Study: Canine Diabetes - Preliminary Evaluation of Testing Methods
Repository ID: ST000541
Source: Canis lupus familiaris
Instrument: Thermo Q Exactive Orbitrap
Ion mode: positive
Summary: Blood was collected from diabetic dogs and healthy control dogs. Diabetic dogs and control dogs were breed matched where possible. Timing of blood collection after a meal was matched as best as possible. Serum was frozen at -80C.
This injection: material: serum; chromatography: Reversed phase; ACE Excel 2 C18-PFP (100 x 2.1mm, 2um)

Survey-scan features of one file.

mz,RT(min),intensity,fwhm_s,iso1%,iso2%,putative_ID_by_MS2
242.284,14.96,2.7e8,6,18,1,C16H36N+
786.599,14.96,3.0e6,142,50,-,PC 36:2; C44H84NO8P [M+H]+
83.060,14.98,2.5e7,12,5,-,
782.568,14.98,4.8e6,102,-,-,
111.522,15.03,4.4e6,53,-,-,
783.571,15.22,2.3e6,99,-,-,
111.522,15.42,4.4e6,6,-,-,
85.076,15.47,2.6e6,4,5,-,
111.522,15.54,4.6e6,5,-,-,
111.522,15.74,5.0e6,14,-,-,
85.076,15.82,2.5e6,7,-,-,
369.350,15.89,3.0e6,51,-,-,C27H45+
111.020,15.90,6.8e7,208,-,-,
111.522,15.90,5.4e6,54,-,-,
305.247,15.96,1.2e6,3,25,-,
256.263,15.99,1.3e6,4,18,-,
114.016,16.04,1.0e6,206,-,-,
112.018,16.05,2.7e7,208,-,-,
112.519,16.07,2.5e6,142,-,-,
282.278,16.08,1.4e6,5,21,-,
91.504,16.16,2.2e6,206,-,-,
113.016,16.17,3.9e6,207,-,-,
337.166,16.22,2.8e6,5,19,34,
808.583,16.22,2.5e6,125,49,-,
804.550,16.22,1.2e6,5,48,-,
434.229,16.23,3.6e6,103,28,5,
113.071,16.25,1.0e6,19,5,3,
99.512,16.30,2.4e6,266,-,-,
90.507,16.34,5.5e6,207,-,-,
269.226,16.34,1.5e6,4,21,-,
391.283,16.61,1.3e6,7,28,4,
806.567,16.76,1.2e6,34,-,-,PC 38:6; C46H80NO8P [M+H]+
338.340,16.83,2.4e6,6,24,3,C22H44NO+
105.042,16.89,2.6e6,22,-,-,C4H6N2Na+
247.166,16.92,1.4e6,123,-,-,
144.982,16.93,4.9e6,48,-,-,
186.981,16.93,2.3e6,139,-,-,
146.980,16.93,2.1e6,45,-,-,
133.033,16.93,1.1e6,78,-,-,
131.533,16.94,2.5e7,80,-,-,
